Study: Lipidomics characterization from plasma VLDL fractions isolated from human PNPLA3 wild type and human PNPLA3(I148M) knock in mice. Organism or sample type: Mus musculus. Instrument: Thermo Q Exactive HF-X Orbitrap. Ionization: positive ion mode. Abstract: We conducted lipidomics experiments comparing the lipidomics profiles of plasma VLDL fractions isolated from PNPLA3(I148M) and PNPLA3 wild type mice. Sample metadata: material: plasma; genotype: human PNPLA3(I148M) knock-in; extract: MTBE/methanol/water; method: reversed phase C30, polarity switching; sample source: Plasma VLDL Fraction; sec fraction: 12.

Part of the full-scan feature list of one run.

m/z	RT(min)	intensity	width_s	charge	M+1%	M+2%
209.1171	1.20	9.8e4	19	-	-	-
220.2059	1.20	9.8e4	8	-	-	-
321.2042	1.20	9.7e4	9	-	-	-
221.1494	1.20	9.1e4	8	-	-	-
247.1540	1.22	2.9e5	10	-	-	-
285.1670	1.22	2.7e5	17	-	-	-
365.1920	1.22	2.6e5	11	-	-	-
218.1904	1.22	2.1e5	19	-	-	-
318.1909	1.22	2.1e5	11	-	-	-
292.1755	1.22	1.9e5	10	-	-	-
296.2429	1.22	1.7e5	8	-	-	-
234.1851	1.22	1.6e5	13	-	-	-
220.1697	1.22	1.6e5	11	-	-	-
324.2378	1.22	1.5e5	13	-	-	-
284.1855	1.22	1.5e5	12	-	-	-
211.1691	1.22	1.5e5	12	-	-	-
301.1980	1.22	1.4e5	9	-	-	-
239.1638	1.22	1.3e5	10	-	-	-
288.2170	1.22	1.3e5	14	-	-	-
308.2214	1.22	1.2e5	13	-	-	-
294.1911	1.22	1.2e5	10	-	-	-
221.1750	1.22	1.2e5	12	-	-	-
385.1830	1.22	1.2e5	9	-	-	-
206.1539	1.22	1.1e5	26	-	-	-
306.1909	1.22	1.1e5	7	-	-	-
304.2116	1.22	1.1e5	12	-	-	-
258.2064	1.22	1.1e5	18	-	-	-
500.3792	1.22	1.0e5	11	-	-	-
260.1491	1.22	1.0e5	10	-	-	-
353.1935	1.22	9.1e4	15	-	-	-
293.1086	1.23	3.0e5	8	-	-	-
227.1642	1.23	2.2e5	13	-	-	-
257.1720	1.23	1.9e5	15	-	-	-
309.1306	1.23	1.8e5	11	-	-	-
223.1692	1.23	1.3e5	19	-	-	-
255.1952	1.23	1.3e5	12	-	-	-
271.2265	1.23	1.3e5	14	-	-	-
442.3373	1.23	1.2e5	9	-	-	-
323.1823	1.23	1.1e5	20	-	-	-
275.1625	1.23	1.1e5	12	-	-	-
277.1777	1.23	1.1e5	13	-	-	-
241.1794	1.23	1.1e5	14	-	-	-
310.2351	1.25	1.7e5	11	-	-	-
295.1880	1.25	1.4e5	20	-	-	-
307.1881	1.25	1.4e5	13	-	-	-
311.1831	1.25	1.4e5	24	-	-	-
272.2219	1.25	1.4e5	12	-	-	-
232.2059	1.25	1.3e5	7	-	-	-
302.2329	1.25	1.3e5	16	-	-	-
265.1777	1.25	9.0e4	48	-	-	-
357.9559	1.26	2.9e5	9	-	-	-
237.1847	1.26	1.7e5	22	-	-	-
359.9536	1.26	1.6e5	8	-	-	-
253.1790	1.26	1.5e5	14	-	-	-
235.1694	1.26	1.1e5	22	-	-	-
378.2122	1.26	1.1e5	17	-	-	-
235.1905	1.28	1.4e5	11	-	-	-
318.2275	1.28	9.9e4	16	-	-	-
267.1946	1.31	1.2e5	19	-	-	-
277.1428	1.32	3.8e5	11	-	-	-
436.3166	1.32	2.4e5	11	1	27	-
421.3171	1.32	1.7e5	10	-	-	-
306.2901	1.32	1.7e5	13	-	-	-
340.2111	1.32	1.2e5	13	-	-	-
242.2114	1.32	1.1e5	15	-	-	-
398.2409	1.32	1.1e5	12	-	-	-
320.2066	1.32	9.4e4	20	-	-	-
295.1522	1.34	2.3e5	19	-	-	-
277.2010	1.34	1.4e5	11	-	-	-
312.1797	1.34	1.4e5	14	-	-	-
321.2270	1.34	1.3e5	11	-	-	-
294.2274	1.35	3.9e5	12	-	-	-
338.2534	1.35	3.7e5	9	-	-	-
343.2089	1.35	1.8e5	13	-	-	-
308.2429	1.35	9.1e4	27	-	-	-
239.1405	1.35	9.1e4	11	-	-	-
271.0025	1.37	1.4e5	6	-	-	-
201.0082	1.37	1.3e5	15	-	-	-
313.1981	1.37	1.3e5	40	-	-	-
294.2636	1.38	1.2e5	9	-	-	-
403.1862	1.40	2.3e5	9	-	-	-
270.2062	1.40	1.7e5	12	-	-	-
271.1692	1.40	1.5e5	23	-	-	-
309.2037	1.40	1.1e5	18	-	-	-
375.3580	1.40	1.1e5	10	-	-	-
651.2201	1.41	1.1e5	6	-	-	-
388.1749	1.41	1.0e5	9	-	-	-
320.0359	1.41	1.0e5	333	-	-	-
210.0872	1.41	1.0e5	20	-	-	-
453.1632	1.41	9.2e4	7	-	-	-
209.1536	1.44	2.3e5	24	-	-	-
401.3735	1.44	1.0e5	9	-	-	-
227.2004	1.44	9.7e4	10	-	-	-
303.1936	1.46	9.4e4	18	-	-	-
281.2106	1.47	9.3e4	14	-	-	-
217.1622	1.49	3.5e5	8	1	13	-
263.2004	1.49	2.0e5	9	-	-	-
324.2742	1.49	1.6e5	8	-	-	-
307.2478	1.49	1.6e5	8	-	-	-
298.2374	1.49	1.5e5	9	-	-	-
334.2223	1.49	1.5e5	12	-	-	-
243.0839	1.49	1.3e5	8	-	-	-
309.1088	1.49	1.0e5	8	-	-	-
331.2169	1.50	9.0e4	8	-	-	-
214.2529	1.53	3.0e5	11	-	-	-
298.2739	1.55	1.4e5	14	-	-	-
250.2165	1.55	1.0e5	8	-	-	-
230.2478	1.56	3.6e5	267	-	-	-
209.1900	1.56	1.4e5	9	-	-	-
337.2347	1.56	1.3e5	12	-	-	-
285.1846	1.56	1.3e5	15	-	-	-
270.2426	1.56	1.0e5	24	-	-	-
258.2215	1.61	2.0e5	8	-	-	-
316.2845	1.61	1.1e5	13	-	-	-
289.2372	1.64	3.3e5	8	-	-	-
353.1933	1.65	1.6e5	10	-	-	-
348.2381	1.67	2.2e5	11	-	-	-
264.1744	1.67	1.6e5	7	-	-	-
257.0993	1.69	1.6e5	9	-	-	-
329.2083	1.69	1.5e5	10	-	-	-
287.2003	1.69	1.2e5	17	-	-	-
289.2160	1.69	1.1e5	16	-	-	-
307.2261	1.69	1.1e5	14	-	-	-
402.2270	1.73	1.7e5	9	-	-	-
321.2414	1.73	1.2e5	15	-	-	-
359.3629	1.74	1.1e5	15	-	-	-
387.1910	1.76	2.3e5	10	1	29	-
602.4481	1.76	9.9e4	11	-	-	-
707.2829	1.77	2.4e5	8	1	41	-
558.4218	1.77	1.4e5	12	-	-	-
416.2060	1.79	2.5e5	10	-	-	-
417.4049	1.79	2.1e5	12	1	27	-
514.3953	1.79	1.8e5	11	1	34	-
232.1121	1.82	2.4e5	8	-	-	-
470.3688	1.83	2.4e5	12	1	29	-
426.3424	1.85	2.7e5	10	-	-	-
326.2687	1.85	1.4e5	11	-	-	-
385.3786	1.85	1.1e5	19	-	-	-
265.2161	1.85	9.8e4	12	-	-	-
211.1096	1.86	3.9e5	9	-	-	-
311.2091	1.86	2.9e5	10	1	17	-
382.3161	1.86	2.6e5	9	-	-	-
289.1536	1.86	2.2e5	10	-	-	-
309.2419	1.86	1.8e5	11	-	-	-
313.1431	1.86	1.3e5	10	-	-	-
291.2315	1.88	3.7e5	11	1	26	-
330.1801	1.88	2.4e5	9	-	-	-
271.1150	1.88	1.3e5	10	-	-	-
354.3000	1.88	9.6e4	10	-	-	-
399.2505	1.95	3.5e5	11	-	-	-
265.1433	1.95	2.2e5	11	-	-	-
579.2931	1.95	1.8e5	7	1	37	-
443.4205	1.95	1.5e5	15	1	31	-
323.1965	1.95	1.2e5	10	-	-	-
269.2473	1.95	9.6e4	10	-	-	-
317.1146	1.97	2.9e5	8	1	17	-
316.3208	1.97	1.7e5	21	-	-	-
383.2038	1.97	1.6e5	9	-	-	-
367.2221	1.97	1.5e5	10	-	-	-
352.2114	1.97	1.4e5	10	-	-	-
209.0809	1.98	3.5e5	10	-	-	-
338.2322	1.98	1.6e5	9	-	-	-
223.0965	1.98	1.3e5	9	-	-	-
302.3051	2.00	2.8e5	54	1	21	-
205.0860	2.00	2.2e5	9	-	-	-
664.4632	2.01	1.2e5	13	-	-	-
300.2895	2.01	1.0e5	18	-	-	-
620.4372	2.03	1.9e5	12	1	37	-
576.4109	2.06	2.2e5	12	1	43	-
228.2686	2.07	1.1e5	19	-	-	-
273.1846	2.07	1.0e5	11	-	-	-
532.3845	2.09	2.8e5	12	1	39	-
488.3580	2.12	2.3e5	12	1	29	-
572.4369	2.12	1.3e5	12	-	-	-
400.3056	2.13	1.6e5	12	-	-	-
457.4172	2.13	1.2e5	6	-	-	-
444.3317	2.15	2.6e5	10	1	27	-
528.4107	2.15	1.8e5	13	-	-	-
484.3843	2.16	2.6e5	12	1	30	-
440.3581	2.19	3.1e5	10	1	22	-
396.3319	2.19	2.1e5	11	-	-	-
308.2792	2.19	1.2e5	29	-	-	-
258.2789	2.21	1.4e5	16	-	-	-
356.2787	2.21	9.3e4	10	-	-	-
577.3845	2.22	1.3e5	19	-	-	-
269.2086	2.24	1.9e5	14	-	-	-
264.2531	2.24	9.0e4	12	-	-	-
483.4328	2.26	1.1e5	12	-	-	-
343.3680	2.28	1.6e5	12	-	-	-
291.2528	2.28	1.1e5	49	-	-	-
247.2267	2.29	1.2e5	11	-	-	-
448.2904	2.31	1.4e5	11	-	-	-
420.2590	2.32	1.2e5	11	-	-	-
369.3838	2.41	1.5e5	15	-	-	-
329.2104	2.47	2.0e5	10	-	-	-
634.4528	2.47	1.6e5	13	-	-	-
678.4793	2.49	1.3e5	14	1	37	-
429.4050	2.53	1.3e5	12	-	-	-
590.4265	2.55	2.0e5	13	1	34	-
311.2189	2.55	1.8e5	10	-	-	-
306.2635	2.56	2.0e5	9	-	-	-
289.2372	2.56	1.8e5	9	-	-	-
326.3778	2.56	1.3e5	16	-	-	-
482.3244	2.56	1.2e5	8	-	-	-
546.4005	2.58	2.0e5	13	1	32	-
502.3740	2.64	2.0e5	13	1	32	-
702.4430	2.64	9.3e4	13	-	-	-
458.3475	2.65	2.1e5	12	1	35	-
352.3058	2.67	1.2e5	10	-	-	-
414.3211	2.68	1.2e5	12	-	-	-
293.2472	2.72	3.4e5	10	1	26	-
315.2293	2.72	2.4e5	12	1	19	-
266.2840	2.72	2.0e5	13	-	-	-
275.2368	2.72	1.4e5	12	-	-	-
455.4206	2.72	9.7e4	22	-	-	-
316.2634	2.72	9.0e4	8	-	-	-
228.2322	2.79	3.6e5	10	1	15	-
291.2314	2.79	1.2e5	10	-	-	-
284.3309	2.86	3.0e5	9	1	24	-
290.0745	2.91	1.1e5	226	-	-	-
503.4783	2.94	3.2e5	10	1	35	-
286.3102	2.97	3.9e5	8	1	20	-
346.3314	2.97	1.0e5	11	-	-	-
480.1572	2.98	9.4e4	15	-	-	-
619.4442	3.03	2.0e5	19	1	42	-
306.3000	3.07	1.0e5	28	-	-	-
311.2554	3.12	2.1e5	40	-	-	-
242.2841	3.16	2.8e5	8	-	-	-
485.4677	3.18	1.6e5	12	1	32	-
312.3258	3.19	2.6e5	10	1	21	-
513.4195	3.21	2.3e5	114	-	-	-
360.3622	3.34	3.9e5	12	1	26	-
652.4185	3.34	2.1e5	11	1	40	-
720.5265	3.34	1.5e5	7	-	-	-
551.3813	3.37	3.8e5	10	1	31	-
469.3136	3.37	3.3e5	11	1	28	-
380.9469	3.37	1.1e5	132	-	-	-
371.3994	3.37	9.4e4	15	-	-	-
676.4998	3.38	2.5e5	9	1	39	-
242.2477	3.40	1.5e5	8	-	-	-
292.2845	3.46	1.1e5	10	-	-	-
297.2399	3.48	2.5e5	10	-	-	-
275.2581	3.48	1.0e5	10	-	-	-
486.3461	3.52	9.5e4	9	-	-	-
425.2872	3.56	2.5e5	17	-	-	-
420.3322	3.56	2.2e5	17	1	27	-
684.4448	3.59	1.1e5	10	-	-	-
483.3676	3.59	9.1e4	6	-	-	-
439.3416	3.64	3.4e5	8	1	33	-
352.2844	3.64	1.3e5	9	-	-	-
637.3055	3.66	2.6e5	12	1	45	-
461.3237	3.66	1.6e5	9	-	-	-
395.3154	3.66	1.3e5	10	-	-	-
383.2788	3.66	9.6e4	11	-	-	-
339.2524	3.69	1.5e5	8	-	-	-
440.3717	3.70	1.0e5	8	-	-	-
368.3158	3.73	1.1e5	9	-	-	-
407.2556	4.24	1.8e5	10	-	-	-
425.2667	4.24	1.4e5	10	-	-	-
447.2484	4.24	1.4e5	10	-	-	-
299.2581	4.24	1.3e5	13	-	-	-
371.1012	4.25	1.8e5	21	-	-	-
256.2634	4.26	1.0e5	10	-	-	-
368.4250	4.32	1.9e5	41	-	-	-
554.1763	4.34	2.8e5	20	1	53	-
418.3891	4.35	1.2e5	11	-	-	-
314.3415	4.46	3.4e5	8	1	21	-
270.3153	4.74	1.7e5	8	-	-	-
541.4507	4.81	2.8e5	95	1	19	-
585.4769	4.83	2.8e5	199	-	-	-
388.3936	5.02	1.9e5	10	1	33	-
441.3302	5.02	9.5e4	15	-	-	-
201.0083	5.08	9.0e4	102	-	-	-
391.3415	5.11	1.1e5	20	-	-	-
292.0142	5.26	9.0e4	320	-	-	-
474.3904	5.62	3.9e5	12	1	29	-
209.1536	5.62	3.7e5	12	-	-	-
431.3843	5.62	3.6e5	12	1	26	-
270.2426	5.62	1.9e5	14	-	-	-
424.2823	5.62	1.0e5	12	-	-	-
430.3640	5.63	3.6e5	12	1	25	-
208.1695	5.63	1.4e5	13	-	-	-
378.3577	5.71	9.0e4	174	-	-	-
598.4889	5.84	1.0e5	11	-	-	-
608.4735	5.85	9.0e4	8	-	-	-
554.4628	5.87	1.2e5	11	-	-	-
564.4471	5.96	1.1e5	8	-	-	-
510.4367	6.00	1.2e5	11	-	-	-
520.4210	6.05	1.5e5	7	-	-	-
371.1012	6.05	9.4e4	20	-	-	-
339.2868	6.12	1.2e5	10	-	-	-
476.3949	6.14	1.3e5	9	-	-	-
466.4107	6.14	1.1e5	11	-	-	-
386.3263	6.21	9.8e4	128	-	-	-
422.3839	6.21	9.2e4	20	-	-	-
424.2821	6.23	9.7e4	59	-	-	-
702.4427	6.43	1.3e5	6	2	80	-
353.1546	6.51	9.0e4	32	-	-	-
220.9346	6.54	1.3e5	51	-	-	-
601.4717	6.55	2.2e5	66	-	-	-
542.4265	6.57	1.1e5	376	-	-	-
452.3581	6.58	1.4e5	103	-	-	-
407.3339	6.60	1.5e5	152	-	-	-
496.3853	6.60	1.1e5	83	-	-	-
241.0696	6.60	9.6e4	33	-	-	-
761.5819	6.61	1.2e5	57	-	-	-
298.3102	6.61	1.1e5	8	-	-	-
207.0854	6.62	1.1e5	72	-	-	-
470.3507	6.64	1.1e5	35	-	-	-
249.1706	6.65	9.1e4	162	-	-	-
645.4981	6.67	2.0e5	85	-	-	-
398.3626	6.67	1.0e5	81	-	-	-
760.5782	6.68	2.3e5	57	-	-	-
717.6123	6.68	1.8e5	81	-	-	-
450.3787	6.68	1.0e5	42	-	-	-
732.5470	6.70	2.8e5	67	1	41	-
776.5732	6.70	1.6e5	43	1	55	-
689.5243	6.70	1.6e5	58	-	-	-
834.6152	6.70	1.4e5	58	1	49	-
517.2566	6.70	1.0e5	27	-	-	-
368.4250	6.70	9.9e4	35	-	-	-
440.3851	6.70	9.8e4	35	-	-	-
747.5662	6.71	1.9e5	64	-	-	-
204.1173	6.73	9.4e4	74	-	-	-
820.5990	6.74	1.5e5	34	-	-	-
211.0925	6.74	9.0e4	325	-	-	-
790.5892	6.76	2.5e5	96	-	-	-
336.3256	6.76	2.3e5	124	-	-	-
673.5293	6.76	2.0e5	90	-	-	-
339.3732	6.76	1.2e5	61	-	-	-
385.3506	6.76	1.1e5	34	-	-	-
392.3367	6.76	1.1e5	45	-	-	-
368.3157	6.76	9.6e4	66	-	-	-
309.1304	6.76	9.4e4	85	-	-	-
340.3320	6.76	9.0e4	41	-	-	-
529.3254	6.79	1.2e5	11	-	-	-
370.3315	6.79	1.1e5	143	-	-	-
791.5924	6.80	1.3e5	50	-	-	-
309.1672	6.80	1.0e5	55	-	-	-
540.4108	6.80	9.0e4	68	-	-	-
384.3470	6.82	3.0e5	111	-	-	-
803.5435	6.82	1.9e5	6	-	-	-
293.1721	6.82	1.1e5	24	-	-	-
450.3579	6.82	9.7e4	7	-	-	-
436.3418	6.83	2.7e5	9	-	-	-
479.3482	6.83	2.4e5	15	1	49	-
469.3930	6.83	2.2e5	58	-	-	-
435.3218	6.83	1.6e5	9	-	-	-
328.2844	6.83	1.4e5	61	-	-	-
512.3013	6.83	1.0e5	51	-	-	-
429.2403	6.85	2.4e5	10	-	-	-
629.5030	6.85	2.2e5	204	1	32	-
209.0809	6.85	9.0e4	11	-	-	-
279.1583	6.86	1.5e5	46	-	-	-
409.3716	6.86	1.2e5	101	-	-	-
266.1385	6.86	1.0e5	369	-	-	-
453.3979	6.88	2.0e5	140	-	-	-
369.2976	6.88	1.7e5	90	-	-	-
364.3053	6.88	1.4e5	148	-	-	-
421.3518	6.88	1.3e5	76	-	-	-
406.3527	6.88	1.0e5	83	-	-	-
437.3454	6.88	1.0e5	18	-	-	-
716.5518	6.90	3.4e5	197	-	-	-
381.3403	6.90	1.1e5	75	-	-	-
660.5165	6.90	9.9e4	56	-	-	-
420.3681	6.92	2.2e5	92	-	-	-
319.2841	6.93	1.7e5	99	-	-	-
528.4378	6.93	1.3e5	52	-	-	-
531.3871	6.93	9.6e4	24	-	-	-
388.3417	6.95	2.9e5	6	-	-	-
703.5403	6.95	2.8e5	85	-	-	-
429.3186	6.95	1.2e5	52	-	-	-
255.1449	6.95	1.1e5	119	-	-	-
422.3839	6.96	9.1e4	7	-	-	-
395.3559	6.98	2.6e5	198	-	-	-
455.3772	6.98	1.2e5	56	-	-	-
448.3375	6.99	1.4e5	50	-	-	-
616.4903	6.99	1.3e5	40	-	-	-
378.3206	6.99	9.6e4	11	-	-	-
457.3500	6.99	9.6e4	44	-	-	-
353.3243	7.01	1.1e5	19	-	-	-
575.4135	7.01	1.1e5	22	-	-	-
816.5103	7.02	2.8e5	5	2	95	-
279.1813	7.02	1.1e5	78	-	-	-
312.3258	7.04	1.1e5	5	-	-	-
251.2230	7.05	9.6e4	13	-	-	-
224.9297	7.07	1.0e5	22	-	-	-
484.4116	7.15	1.0e5	28	-	-	-
497.4242	7.17	2.5e5	192	-	-	-
804.6048	7.17	1.5e5	60	-	-	-
684.6124	7.18	2.0e5	45	-	-	-
351.3296	7.18	1.9e5	64	-	-	-
408.3319	7.18	1.5e5	85	-	-	-
717.5557	7.18	1.4e5	92	-	-	-
572.4640	7.18	1.1e5	55	-	-	-
230.1751	7.20	9.1e4	50	-	-	-
323.1457	7.21	1.1e5	55	-	-	-
392.3732	7.23	1.9e5	6	-	-	-
302.2335	7.23	9.5e4	19	-	-	-
875.7559	7.24	1.5e5	35	1	58	-
